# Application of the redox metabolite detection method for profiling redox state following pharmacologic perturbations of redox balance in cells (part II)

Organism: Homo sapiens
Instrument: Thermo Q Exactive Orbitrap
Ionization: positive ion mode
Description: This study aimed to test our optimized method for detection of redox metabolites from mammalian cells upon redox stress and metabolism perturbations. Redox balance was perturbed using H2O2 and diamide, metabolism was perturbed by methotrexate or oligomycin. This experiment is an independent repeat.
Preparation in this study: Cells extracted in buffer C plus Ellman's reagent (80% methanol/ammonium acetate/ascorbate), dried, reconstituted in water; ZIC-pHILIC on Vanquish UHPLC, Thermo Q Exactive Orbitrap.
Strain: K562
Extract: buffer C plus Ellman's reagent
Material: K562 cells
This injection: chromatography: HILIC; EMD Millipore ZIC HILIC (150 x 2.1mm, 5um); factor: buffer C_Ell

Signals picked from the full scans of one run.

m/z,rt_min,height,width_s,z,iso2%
161.092,6.48,1.4e5,13,-,-
357.249,6.48,1.1e5,19,-,-
337.030,6.48,1.0e5,74,-,-
319.137,6.48,9.6e4,19,-,-
142.086,6.48,8.9e4,43,-,-
561.994,6.48,7.7e4,11,-,-
132.065,6.48,6.2e4,39,-,-
154.086,6.48,5.8e4,24,-,-
383.217,6.48,5.6e4,20,-,-
119.016,6.52,7.0e5,11,-,-
410.968,6.52,3.1e5,15,-,-
136.043,6.52,1.2e5,11,-,-
224.112,6.52,1.1e5,22,-,-
620.435,6.52,7.1e4,30,-,-
257.149,6.52,6.5e4,17,-,-
284.196,6.55,6.5e5,41,-,-
106.050,6.55,5.9e5,11,-,-
243.037,6.55,1.3e5,11,-,-
187.071,6.55,1.2e5,17,-,-
258.108,6.55,1.2e5,13,-,-
170.042,6.55,9.1e4,9,-,-
88.039,6.55,8.2e4,9,-,-
232.117,6.55,6.1e4,20,-,-
261.242,6.55,5.8e4,20,-,-
151.112,6.55,5.6e4,24,-,-
131.118,6.55,5.3e4,13,-,-
211.169,6.55,5.0e4,11,-,-
194.140,6.55,4.7e4,20,-,-
227.063,6.59,1.1e6,15,1,-
192.024,6.59,2.9e5,9,-,-
250.139,6.59,2.4e5,13,-,-
121.039,6.59,1.7e5,17,-,-
222.097,6.59,1.6e5,52,-,-
170.081,6.59,1.5e5,15,-,-
188.091,6.59,1.3e5,13,-,-
100.112,6.59,7.5e4,39,-,-
209.153,6.59,6.3e4,22,-,-
215.139,6.59,6.3e4,22,-,-
460.269,6.59,5.6e4,24,-,-
188.055,6.63,5.4e5,11,-,-
346.054,6.63,2.1e5,13,-,-
172.133,6.63,8.5e4,37,-,-
116.107,6.63,7.2e4,39,-,-
444.331,6.63,6.5e4,35,-,-
256.175,6.63,5.7e4,17,-,-
282.221,6.63,5.7e4,22,-,-
205.104,6.66,5.6e5,15,-,-
243.060,6.66,4.6e5,15,-,-
145.072,6.66,2.9e5,13,-,-
90.091,6.66,2.3e5,20,-,-
133.072,6.66,1.4e5,15,-,-
162.112,6.66,1.3e5,20,-,-
217.068,6.66,1.1e5,20,-,-
285.199,6.66,9.4e4,37,-,-
168.065,6.66,8.5e4,56,-,-
374.062,6.66,8.4e4,39,-,-
172.169,6.66,7.2e4,13,-,-
361.015,6.66,7.1e4,13,-,-
160.060,6.66,6.0e4,13,-,-
238.180,6.66,5.8e4,20,-,-
160.097,6.66,5.7e4,24,-,-
149.117,6.66,5.2e4,13,-,-
203.139,6.70,8.6e5,13,1,-
139.123,6.70,2.0e5,115,-,-
213.084,6.70,1.6e5,11,-,-
428.275,6.70,1.6e5,41,-,-
153.060,6.70,1.4e5,15,-,-
245.076,6.70,1.2e5,15,-,-
198.123,6.70,1.2e5,22,-,-
74.024,6.70,1.1e5,13,-,-
184.071,6.70,1.1e5,17,-,-
228.083,6.70,1.1e5,15,-,-
183.078,6.70,1.0e5,41,-,-
190.012,6.70,1.0e5,17,-,-
162.013,6.70,1.0e5,13,-,-
118.122,6.70,9.5e4,20,-,-
664.461,6.70,8.5e4,28,-,-
372.065,6.70,8.3e4,33,-,-
214.118,6.70,7.9e4,22,-,-
144.138,6.70,7.5e4,24,-,-
154.134,6.70,7.1e4,9,-,-
169.133,6.70,6.9e4,20,-,-
364.136,6.70,6.6e4,11,-,-
217.154,6.70,6.2e4,13,-,-
482.404,6.70,5.8e4,13,-,-
149.060,6.70,5.6e4,15,-,-
173.092,6.70,5.3e4,11,-,-
708.510,6.70,4.8e4,11,-,-
267.058,6.73,4.7e5,17,-,-
146.980,6.73,1.7e5,48,-,-
161.021,6.73,1.1e5,13,-,-
436.341,6.73,7.3e4,26,-,-
388.022,6.73,6.1e4,15,-,-
283.126,6.73,5.8e4,9,-,-
165.066,6.77,8.8e5,13,-,-
261.144,6.77,6.0e5,15,-,-
144.982,6.77,3.9e5,108,-,-
209.076,6.77,1.3e5,43,-,-
128.953,6.77,5.9e4,11,-,-
339.263,6.81,6.7e5,41,1,-
115.123,6.81,3.0e5,91,-,-
194.102,6.81,1.9e5,22,-,-
295.128,6.81,1.6e5,15,-,-
383.399,6.81,1.3e5,26,-,-
177.113,6.81,1.0e5,74,-,-
111.055,6.81,7.3e4,26,-,-
129.066,6.81,6.5e4,17,-,-
111.092,6.81,6.2e4,30,-,-
220.133,6.81,6.0e4,24,-,-
130.142,6.81,5.6e4,15,-,-
447.346,6.81,5.3e4,9,-,-
74.099,6.81,5.3e4,13,-,-
344.227,6.81,5.2e4,37,-,-
141.091,6.81,5.1e4,11,-,-
250.187,6.81,5.1e4,13,-,-
290.268,6.81,4.9e4,24,-,-
144.102,6.84,1.4e5,22,-,-
194.067,6.84,1.2e5,13,-,-
313.175,6.84,1.2e5,41,-,-
172.096,6.84,1.2e5,24,-,-
126.055,6.84,1.1e5,59,-,-
216.049,6.84,1.0e5,9,-,-
280.150,6.84,8.1e4,11,-,-
186.160,6.84,6.8e4,20,-,-
158.117,6.84,5.2e4,11,-,-
193.143,6.84,5.2e4,35,-,-
169.122,6.84,5.2e4,11,-,-
102.091,6.84,5.1e4,15,-,-
198.112,6.84,5.1e4,20,-,-
126.102,6.84,5.0e4,15,-,-
141.138,6.84,4.8e4,24,-,-
194.048,6.88,9.1e5,24,-,-
204.086,6.88,4.5e5,39,-,-
257.074,6.88,4.4e5,15,-,-
204.030,6.88,3.4e5,13,-,-
216.030,6.88,2.8e5,22,-,-
440.942,6.88,1.8e5,48,-,-
288.202,6.88,1.7e5,22,-,-
186.076,6.88,1.7e5,48,-,-
734.567,6.88,1.4e5,26,-,-
83.060,6.88,1.1e5,41,-,-
146.027,6.88,1.1e5,24,-,-
357.176,6.88,1.0e5,17,-,-
235.092,6.88,9.8e4,9,-,-
212.084,6.88,9.1e4,22,-,-
212.087,6.88,8.7e4,20,-,-
330.008,6.88,8.6e4,43,-,-
216.097,6.88,8.1e4,20,-,-
222.108,6.88,7.9e4,15,-,-
226.012,6.88,7.9e4,11,-,-
147.091,6.88,7.0e4,39,-,-
744.588,6.88,6.6e4,15,-,-
219.195,6.88,6.5e4,41,-,-
652.029,6.88,5.9e4,11,-,-
538.163,6.88,5.9e4,13,-,-
84.081,6.88,5.2e4,13,-,-
77.091,6.92,4.4e5,13,-,-
244.079,6.92,4.1e5,26,-,-
356.217,6.92,3.0e5,15,1,-
162.050,6.92,2.3e5,15,-,-
411.284,6.92,1.6e5,15,-,-
119.085,6.92,1.5e5,41,-,-
273.048,6.92,1.2e5,13,-,-
352.170,6.92,1.2e5,9,-,-
158.027,6.92,8.9e4,28,-,-
195.101,6.92,8.3e4,54,-,-
759.570,6.92,8.2e4,17,-,-
283.116,6.92,7.6e4,9,-,-
230.006,6.92,7.6e4,17,-,-
214.099,6.92,7.6e4,39,-,-
239.100,6.92,6.8e4,13,-,-
718.573,6.92,6.6e4,11,-,-
184.073,6.92,6.5e4,13,-,-
654.950,6.92,6.3e4,30,-,-
228.123,6.92,5.9e4,17,-,-
720.586,6.92,5.5e4,20,-,-
109.076,6.92,5.5e4,11,-,-
158.081,6.92,4.8e4,13,-,-
118.091,6.95,2.8e5,9,-,-
309.128,6.95,2.7e5,15,-,-
118.090,6.95,1.7e5,9,-,-
278.123,6.95,1.1e5,13,-,-
358.233,6.95,8.5e4,37,-,-
155.081,6.95,8.4e4,15,-,-
233.046,6.95,8.1e4,20,-,-
144.987,6.95,7.8e4,30,-,-
747.607,6.95,7.6e4,17,-,-
205.086,6.95,7.2e4,28,-,-
814.628,6.95,6.1e4,17,-,-
244.094,6.99,8.0e5,13,1,-
212.091,6.99,1.7e5,17,-,-
339.344,6.99,1.6e5,80,-,-
175.022,6.99,1.5e5,9,-,-
217.082,6.99,1.5e5,17,-,-
146.045,6.99,1.2e5,43,-,-
266.076,6.99,1.1e5,11,-,-
146.081,6.99,1.1e5,15,-,-
248.016,6.99,9.4e4,20,-,-
376.058,6.99,7.8e4,17,-,-
197.004,6.99,6.6e4,9,-,-
